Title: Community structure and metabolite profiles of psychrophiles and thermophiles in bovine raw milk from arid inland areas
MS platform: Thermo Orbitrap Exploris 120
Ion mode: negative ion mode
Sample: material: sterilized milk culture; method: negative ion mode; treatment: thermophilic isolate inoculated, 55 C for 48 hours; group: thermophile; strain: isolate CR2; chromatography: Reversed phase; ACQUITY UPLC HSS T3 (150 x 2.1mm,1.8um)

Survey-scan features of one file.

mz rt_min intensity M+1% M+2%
717.5289 6.80 1.7e5 - -
700.4157 6.80 1.3e5 - -
697.3861 6.80 1.3e5 - -
533.2292 6.80 1.0e5 - -
377.2417 6.81 2.6e5 - -
546.3318 6.81 2.6e5 - -
780.3923 6.81 2.2e5 62 -
422.1983 6.81 2.1e5 - -
587.5095 6.81 2.0e5 - -
700.5319 6.81 1.9e5 - -
775.3637 6.81 1.9e5 - -
673.3965 6.81 1.6e5 - -
644.4585 6.81 1.6e5 - -
738.5094 6.81 1.6e5 - -
928.6912 6.81 1.6e5 - -
744.6373 6.81 1.5e5 - -
625.4005 6.81 1.5e5 - -
943.5683 6.81 1.3e5 - -
715.1304 6.81 1.3e5 - -
615.4513 6.81 1.2e5 - -
931.7265 6.81 1.1e5 - -
294.1802 6.81 1.1e5 - -
721.2457 6.81 1.0e5 - -
298.2476 6.81 3.0e5 - -
630.3895 6.81 2.6e5 - -
809.5198 6.81 2.2e5 - -
929.6073 6.81 2.1e5 - -
883.6032 6.81 2.0e5 - -
767.5554 6.81 1.9e5 - -
395.3173 6.81 1.8e5 - -
419.1984 6.81 1.8e5 - -
685.4255 6.81 1.7e5 - -
796.3883 6.81 1.7e5 - -
615.5405 6.81 1.6e5 - -
861.6477 6.81 1.5e5 - -
471.2141 6.81 1.4e5 - -
527.3188 6.81 1.3e5 - -
459.2792 6.81 1.3e5 - -
822.5789 6.81 1.2e5 - -
562.2261 6.81 1.2e5 - -
744.3943 6.81 1.2e5 - -
620.2771 6.81 1.1e5 - -
904.5396 6.82 2.4e5 - -
810.3656 6.82 2.0e5 - -
569.3658 6.82 1.8e5 - -
699.1693 6.82 1.7e5 - -
763.4696 6.82 1.5e5 - -
657.1221 6.82 1.1e5 - -
720.2473 6.82 1.0e5 - -
622.1931 6.82 9.4e4 - -
742.5427 6.82 2.3e5 - -
730.5416 6.82 2.2e5 - -
693.5416 6.82 2.0e5 - -
813.4211 6.82 1.3e5 - -
409.4061 6.82 1.2e5 - -
132.8682 6.82 1.2e5 - -
377.2982 6.83 2.0e5 - -
611.1162 6.83 1.9e5 - -
664.3933 6.83 1.8e5 - -
339.1402 6.83 1.6e5 - -
604.2934 6.83 1.6e5 - -
424.4251 6.83 1.5e5 - -
807.6293 6.83 1.4e5 - -
811.4698 6.83 1.4e5 - -
957.7416 6.83 2.9e5 - -
377.3053 6.83 2.6e5 - -
577.4501 6.83 2.6e5 - -
660.3641 6.83 2.5e5 - -
406.2033 6.83 2.3e5 - -
757.4690 6.83 2.2e5 - -
375.2580 6.83 2.1e5 - -
515.2185 6.83 2.0e5 - -
373.0458 6.83 1.9e5 - -
585.3303 6.83 1.9e5 - -
640.2032 6.83 1.9e5 - -
391.2526 6.83 1.8e5 - -
333.0507 6.83 1.7e5 - -
582.1426 6.83 1.6e5 - -
750.5391 6.83 1.6e5 - -
629.5197 6.83 1.5e5 - -
541.2537 6.83 1.5e5 - -
716.6013 6.83 1.2e5 - -
714.6272 6.83 1.2e5 - -
712.9890 6.83 1.0e5 - -
457.3697 6.84 2.9e5 - -
655.1622 6.84 2.1e5 - -
912.7054 6.84 1.9e5 - -
572.3394 6.84 1.8e5 - -
750.4862 6.84 1.4e5 - -
277.1666 6.84 1.4e5 - -
528.1833 6.84 1.2e5 - -
649.3157 6.84 1.2e5 - -
593.4484 6.85 2.2e5 - -
812.3809 6.85 1.8e5 - -
821.3698 6.85 1.6e5 - -
520.1783 6.85 1.5e5 - -
132.9005 6.85 1.5e5 - -
690.3719 6.85 2.5e5 - -
605.4671 6.85 2.0e5 - -
902.7498 6.85 1.9e5 - -
